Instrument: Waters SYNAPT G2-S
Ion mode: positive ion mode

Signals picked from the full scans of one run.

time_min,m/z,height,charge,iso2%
15.11,265.0742,3.2e2,-,-
15.11,254.1406,2.5e2,-,-
15.19,105.9543,7.4e2,-,-
15.19,326.9715,3.7e2,-,-
15.25,360.0253,7.4e2,-,-
15.25,144.9824,7.2e2,-,-
15.25,361.0222,4.7e2,-,-
15.25,792.6709,4.1e2,-,-
15.25,178.1440,3.7e2,-,-
15.25,254.9766,3.3e2,-,-
15.25,363.3078,2.9e2,-,-
15.25,452.9747,2.7e2,-,-
15.30,324.9879,9.7e2,-,-
15.30,418.0429,8.6e2,-,-
15.30,457.2691,6.0e2,-,-
15.30,690.1990,5.2e2,-,-
15.38,286.3101,4.7e2,-,-
15.44,299.0236,7.5e2,-,-
15.44,236.1636,5.2e2,-,-
15.44,153.8603,4.6e2,-,-
15.44,164.1068,3.6e2,-,-
15.44,815.6319,3.5e2,-,-
15.44,600.4659,3.3e2,-,-
15.52,328.9626,8.6e2,-,-
15.52,701.4062,4.2e2,-,-
15.52,348.3230,4.1e2,-,-
15.52,306.3053,3.7e2,-,-
15.52,283.2630,3.5e2,-,-
15.58,775.6161,9.1e2,-,-
15.58,766.6877,8.9e2,1,-
15.58,120.9823,7.8e2,-,-
15.58,418.0344,7.8e2,-,-
15.58,761.5981,6.0e2,-,-
15.58,235.9125,5.5e2,-,-
15.58,125.1080,5.4e2,-,-
15.58,151.8620,4.9e2,-,-
15.58,773.6107,4.1e2,-,-
15.66,780.7018,1.0e3,1,-
15.66,787.6179,1.0e3,1,-
15.66,818.7175,7.8e2,-,-
15.66,790.6285,6.2e2,1,-
15.66,833.7283,5.7e2,-,-
15.66,832.7317,5.7e2,-,-
15.66,191.0551,5.4e2,-,-
15.66,839.6544,5.3e2,-,-
15.66,778.6890,5.2e2,-,-
15.66,740.6735,4.3e2,-,-
15.66,802.2502,3.7e2,-,-
15.66,773.6617,3.5e2,-,-
15.72,835.7409,1.1e3,-,-
15.72,813.6936,1.0e3,1,-
15.72,825.6939,1.0e3,-,-
15.72,504.1059,9.5e2,-,-
15.72,827.6424,7.5e2,-,-
15.72,286.9883,7.1e2,-,-
15.72,268.9957,6.9e2,-,-
15.72,833.7426,6.9e2,-,-
15.72,401.9818,4.7e2,-,-
15.72,799.6091,3.1e2,-,-
15.78,538.1667,1.1e3,-,-
15.78,799.6700,1.0e3,-,-
15.78,847.7432,1.0e3,-,-
15.78,209.9145,9.4e2,-,-
15.78,801.6805,8.7e2,-,-
15.78,828.6440,7.2e2,-,-
15.78,298.0478,6.6e2,-,-
15.78,575.5001,6.2e2,-,-
15.78,301.0031,4.2e2,-,-
15.78,325.2080,4.1e2,-,-
15.78,351.0948,3.8e2,-,-
15.86,787.6700,9.5e2,1,-
15.86,549.4849,9.0e2,-,-
15.86,252.9390,6.0e2,-,-
15.86,191.0009,5.9e2,-,-
15.86,840.7146,5.4e2,-,-
15.91,802.6897,9.4e2,-,-
15.91,828.7002,7.1e2,-,-
15.91,445.1183,6.8e2,-,-
15.91,816.6606,6.0e2,-,-
15.91,210.9906,6.0e2,-,-
15.91,233.9144,5.4e2,-,-
15.91,603.5373,4.4e2,-,-
15.91,563.4986,4.2e2,-,-
15.99,308.0250,6.7e2,-,-
15.99,192.9800,6.2e2,-,-
15.99,710.1976,5.9e2,-,-
15.99,601.5162,5.7e2,-,-
15.99,844.7439,5.5e2,-,-
15.99,299.0421,4.8e2,-,-
15.99,402.9799,4.4e2,-,-
15.99,179.0356,4.2e2,-,-
15.99,843.7523,4.1e2,-,-
15.99,267.9677,3.8e2,-,-
16.05,371.0989,1.0e3,1,-
16.05,267.9979,9.7e2,-,-
16.05,413.2657,8.0e2,-,-
16.05,841.7193,7.9e2,-,-
16.05,603.5291,7.7e2,-,-
16.05,539.1587,7.2e2,-,-
16.05,269.9770,6.4e2,-,-
16.05,664.4628,6.1e2,-,-
16.05,693.1737,6.0e2,-,-
16.05,844.7286,5.9e2,-,-
16.05,248.0585,5.9e2,-,-
16.05,270.9752,5.0e2,-,-
16.05,604.5371,4.9e2,-,-
16.05,307.1983,4.9e2,-,-
16.05,209.0314,3.8e2,-,-
16.13,668.6135,9.5e2,-,-
16.13,430.0869,9.4e2,-,-
16.13,359.0090,7.3e2,-,-
16.13,505.1048,6.8e2,-,-
16.13,565.5188,6.6e2,-,-
16.13,269.9791,6.4e2,-,-
16.13,843.7279,4.8e2,-,-
16.13,499.1530,3.8e2,-,-
16.19,829.7121,9.1e2,-,-
16.19,211.9130,9.0e2,-,-
16.19,149.0451,6.4e2,-,-
16.19,579.5310,6.2e2,-,-
16.19,837.2171,5.7e2,-,-
16.25,489.0534,8.0e2,-,-
16.25,847.6895,7.6e2,-,-
16.25,416.9783,5.0e2,-,-
16.25,222.0831,4.3e2,-,-
16.25,223.0823,3.8e2,-,-
16.33,265.0190,7.3e2,-,-
16.33,283.0304,6.6e2,-,-
16.33,788.6062,4.9e2,-,-
16.33,844.6798,4.4e2,-,-
16.39,344.9907,7.3e2,-,-
16.39,358.0664,7.2e2,-,-
16.39,696.6465,7.0e2,-,-
16.39,556.4412,6.4e2,-,-
16.39,223.0270,6.4e2,-,-
16.39,118.0654,5.9e2,-,-
16.39,475.0018,5.6e2,-,-
16.39,363.3092,5.4e2,-,-
16.47,224.1280,7.0e2,-,-
16.47,224.1640,5.6e2,-,-
16.47,837.7734,5.1e2,-,-
16.47,651.1415,4.1e2,-,-
16.47,341.3505,4.0e2,-,-
16.47,787.6769,3.4e2,-,-
16.53,519.1363,9.7e2,-,-
16.53,838.2343,8.5e2,-,-
16.53,152.1070,8.3e2,-,-
16.53,690.1929,6.6e2,-,-
16.53,354.2850,6.3e2,-,-
16.53,399.2498,5.7e2,-,-
16.53,328.2098,5.2e2,-,-
16.53,603.5355,4.3e2,-,-
16.53,765.6748,4.1e2,-,-
16.53,521.1366,4.0e2,-,-
16.53,373.0585,3.9e2,-,-
16.53,331.2091,3.8e2,-,-
16.53,707.1280,3.5e2,-,-
16.61,182.1904,9.6e2,-,-
16.61,752.2227,9.0e2,-,-
16.61,751.2151,8.2e2,-,-
16.61,292.1901,5.9e2,-,-
16.61,307.2028,5.4e2,-,-
16.61,137.0964,4.3e2,-,-
16.61,343.2961,4.1e2,-,-
16.61,109.1014,3.8e2,-,-
16.61,607.3890,3.7e2,-,-
16.61,247.1815,3.2e2,-,-
16.67,522.5947,1.0e3,-,-
16.67,551.5068,6.3e2,-,-
16.67,241.2349,5.8e2,-,-
16.67,325.9866,5.4e2,-,-
16.67,848.7751,5.3e2,-,-
16.67,251.1747,4.8e2,-,-
16.67,296.2947,4.8e2,-,-
16.67,164.1071,4.6e2,-,-
16.67,833.7273,4.1e2,-,-
16.73,358.0122,9.7e2,-,-
16.73,372.0643,8.4e2,-,-
16.73,429.2428,8.3e2,-,-
16.73,294.2056,8.1e2,-,-
16.73,149.0963,5.7e2,-,-
16.73,134.1180,5.3e2,-,-
16.73,222.0863,4.7e2,-,-
16.73,325.2114,4.3e2,-,-
16.73,833.6914,3.2e2,-,-
16.80,124.0874,9.9e2,-,-
16.80,837.7644,8.6e2,-,-
16.80,210.1551,7.7e2,-,-
16.80,298.0450,6.7e2,-,-
16.80,359.0125,6.2e2,-,-
16.80,305.1853,4.6e2,-,-
16.80,135.0802,4.5e2,-,-
16.80,176.8755,4.1e2,-,-
16.80,261.1294,4.0e2,-,-
16.86,291.9938,9.4e2,-,-
16.86,430.0881,8.9e2,-,-
16.86,181.1333,6.9e2,-,-
16.86,290.1746,6.4e2,-,-
16.86,224.0607,5.6e2,-,-
16.86,311.2034,5.5e2,-,-
16.86,807.7214,5.5e2,-,-
16.86,139.9147,5.3e2,-,-
16.86,788.6011,4.9e2,-,-
16.86,254.1390,4.3e2,-,-
16.86,210.9909,4.0e2,-,-
16.86,520.3281,3.9e2,-,-
16.86,163.0589,3.7e2,-,-
16.86,254.9757,3.6e2,-,-
16.86,526.4290,3.6e2,-,-
16.94,237.1609,7.3e2,-,-
16.94,505.1013,7.1e2,-,-
16.94,764.2065,6.7e2,-,-
16.94,726.2251,6.3e2,-,-
16.94,210.1806,6.1e2,-,-
16.94,345.9885,6.0e2,-,-
16.94,211.1803,5.9e2,-,-
16.94,253.1421,5.6e2,-,-
16.94,399.2445,5.5e2,-,-
16.94,577.1241,5.5e2,-,-
16.94,705.1326,5.2e2,-,-
16.94,441.3198,5.0e2,-,-
16.94,121.0399,4.8e2,-,-
16.94,207.1489,4.4e2,-,-
16.94,277.1908,4.2e2,-,-
16.94,239.1744,4.0e2,-,-
17.00,223.0632,9.1e2,-,-
17.00,308.0252,6.8e2,-,-
17.00,282.9932,6.1e2,-,-
17.00,283.2620,4.5e2,-,-
17.00,236.1640,4.4e2,-,-
17.00,347.3142,4.3e2,-,-
17.00,198.1857,4.2e2,-,-
17.00,344.0136,3.8e2,-,-
17.00,792.7062,3.5e2,-,-
17.00,101.0601,3.3e2,-,-
17.00,780.2476,3.2e2,-,-
17.00,149.0825,3.1e2,-,-
17.08,520.1360,5.6e2,-,-
17.08,195.1126,5.6e2,-,-
17.08,824.7352,4.1e2,-,-
17.14,808.7346,8.2e2,-,-
17.14,556.4387,7.9e2,-,-
17.14,324.3255,7.2e2,-,-
17.14,354.2816,6.8e2,-,-
17.14,711.2061,5.8e2,-,-
17.14,127.0731,5.2e2,-,-
17.14,163.0971,3.9e2,-,-
17.14,249.1973,3.7e2,-,-
17.14,167.1184,3.7e2,-,-
17.14,714.5901,3.7e2,-,-
17.14,813.6377,2.8e2,-,-
17.20,512.4144,1.1e3,-,-
17.20,371.1007,9.5e2,-,-
17.20,693.1760,8.4e2,1,-
17.20,519.1398,8.3e2,-,-
17.20,601.4694,5.6e2,-,-
17.20,250.1897,5.1e2,-,-
17.20,223.0810,3.3e2,-,-
17.28,151.0968,6.8e2,-,-
17.28,207.1857,4.9e2,-,-
17.28,837.7771,4.4e2,-,-
17.28,111.0923,4.3e2,-,-
17.28,849.7499,4.1e2,-,-
17.28,236.1999,3.8e2,-,-
17.28,374.3392,3.7e2,-,-
17.28,752.6317,3.4e2,-,-
17.34,802.2348,1.0e3,-,-
17.34,208.0322,7.1e2,-,-
17.34,615.1780,7.1e2,-,-
17.34,259.2825,5.7e2,-,-
17.34,220.1695,5.4e2,-,-
17.34,179.1183,5.2e2,-,-
17.34,809.7399,5.2e2,-,-
17.34,376.3565,4.8e2,-,-
17.34,540.4449,4.5e2,-,-
17.34,788.6134,4.4e2,-,-
17.34,607.3866,3.8e2,-,-
17.34,252.2083,3.5e2,-,-
17.34,137.0964,2.9e2,-,-
17.42,600.4660,7.5e2,-,-
17.42,309.1881,7.5e2,-,-
17.42,234.1852,7.0e2,-,-
17.42,786.5948,6.9e2,-,-
17.42,263.1774,3.2e2,-,-
17.48,431.0852,7.1e2,-,-
17.48,327.9687,6.4e2,-,-
17.48,280.0952,6.3e2,-,-
17.48,175.1329,6.2e2,-,-
17.48,170.1175,4.9e2,-,-
17.48,173.0787,4.6e2,-,-
17.48,358.0701,4.3e2,-,-
17.48,167.0342,4.1e2,-,-
17.48,696.4361,3.8e2,-,-
17.48,253.1910,3.7e2,-,-
17.48,147.0655,3.5e2,-,-
17.56,539.1623,9.3e2,-,-
17.56,776.2335,3.5e2,-,-
17.56,311.1149,3.0e2,-,-
17.62,823.7455,8.2e2,-,-
17.62,103.0758,6.3e2,-,-
17.62,476.3043,5.9e2,-,-
17.62,838.2213,5.3e2,-,-
17.62,162.0916,5.2e2,-,-
17.62,210.9916,3.2e2,-,-
17.67,515.5401,8.9e2,-,-
17.67,210.1579,8.2e2,-,-
17.67,241.2717,5.7e2,-,-
17.67,268.2981,4.4e2,-,-
17.67,723.4950,3.8e2,-,-
17.67,298.0785,3.6e2,-,-
17.67,370.3871,3.4e2,-,-
17.75,195.1225,1.0e3,-,-
17.75,343.2940,7.3e2,-,-
17.75,262.1800,5.8e2,-,-
17.75,222.0835,4.8e2,-,-
17.75,324.2033,3.1e2,-,-
17.81,838.2349,8.6e2,-,-
17.81,237.0789,7.9e2,-,-
17.81,520.3314,6.9e2,-,-
17.81,322.2119,6.7e2,-,-
17.81,261.1953,6.3e2,-,-
17.81,584.4703,5.5e2,-,-
17.81,228.1009,5.0e2,-,-
17.81,760.5724,3.9e2,-,-
17.81,238.1784,3.8e2,-,-
17.81,740.4631,3.7e2,-,-
17.81,792.6951,3.5e2,-,-
17.89,705.1226,7.9e2,-,-
17.89,848.7541,6.1e2,-,-
17.89,277.1908,4.7e2,-,-
17.89,109.1017,4.3e2,-,-
17.89,728.2209,3.5e2,-,-
17.95,210.1850,1.0e3,-,-
17.95,284.0252,1.0e3,-,-
17.95,522.5952,7.1e2,1,-
17.95,487.5051,6.4e2,-,-
17.95,824.7424,4.7e2,-,-
17.95,207.1494,4.6e2,-,-
17.95,804.2492,4.6e2,-,-
17.95,477.2971,4.3e2,-,-
17.95,296.2940,4.2e2,-,-
17.95,184.1697,4.1e2,-,-
17.95,521.1332,3.6e2,-,-
17.95,621.3895,3.4e2,-,-
18.03,286.3102,8.4e2,-,-
18.03,199.1808,8.0e2,-,-
18.03,664.4454,7.9e2,-,-
18.03,193.1455,7.8e2,-,-
18.03,224.0582,7.2e2,-,-
18.03,726.2308,6.8e2,-,-
18.03,644.4939,5.9e2,-,-
18.03,523.4734,5.5e2,-,-
18.03,640.5828,3.6e2,-,-
18.03,167.1178,3.5e2,-,-
18.03,311.2674,3.2e2,-,-
18.03,320.2932,3.0e2,-,-
18.09,822.7517,7.8e2,-,-
18.09,838.7729,6.1e2,-,-
18.09,322.2085,5.9e2,-,-
18.09,227.1998,5.6e2,-,-
18.09,236.2001,4.4e2,-,-
18.09,373.0596,4.0e2,-,-
18.09,264.1943,3.9e2,-,-
18.09,319.2823,3.4e2,-,-
18.15,177.1122,9.7e2,-,-
18.15,794.7161,8.0e2,-,-
18.15,225.1958,7.2e2,-,-
18.15,212.1645,6.8e2,-,-
18.15,787.5966,6.6e2,-,-
18.15,468.3873,6.5e2,-,-
18.15,281.1882,6.1e2,-,-
18.15,845.7027,5.1e2,-,-
18.15,225.1603,4.0e2,-,-
18.15,783.7207,3.5e2,-,-
18.15,155.1183,2.9e2,-,-
18.23,239.1482,8.7e2,-,-
18.23,358.0445,5.3e2,-,-
18.23,362.3691,4.3e2,-,-
18.23,577.5186,4.1e2,-,-
18.23,282.2051,4.0e2,-,-
18.23,369.4264,3.9e2,-,-
18.23,475.0004,3.6e2,-,-
18.23,223.1787,3.6e2,-,-
18.23,557.4421,3.6e2,-,-
18.23,413.2654,3.1e2,-,-
18.23,490.0524,2.8e2,-,-
18.29,170.1368,9.5e2,-,-
18.29,822.7404,9.2e2,-,-
18.29,280.0981,5.5e2,-,-
18.29,765.2141,4.4e2,-,-
18.29,349.3289,4.3e2,-,-
18.29,668.6113,4.2e2,-,-
18.29,847.7441,4.1e2,-,-
18.37,407.3338,7.4e2,-,-
18.37,614.4792,5.6e2,-,-
18.37,788.6103,3.5e2,-,-
18.37,766.6761,2.7e2,-,-
18.43,432.2770,7.4e2,-,-
18.43,178.1224,7.0e2,-,-
18.43,848.7649,6.9e2,-,-
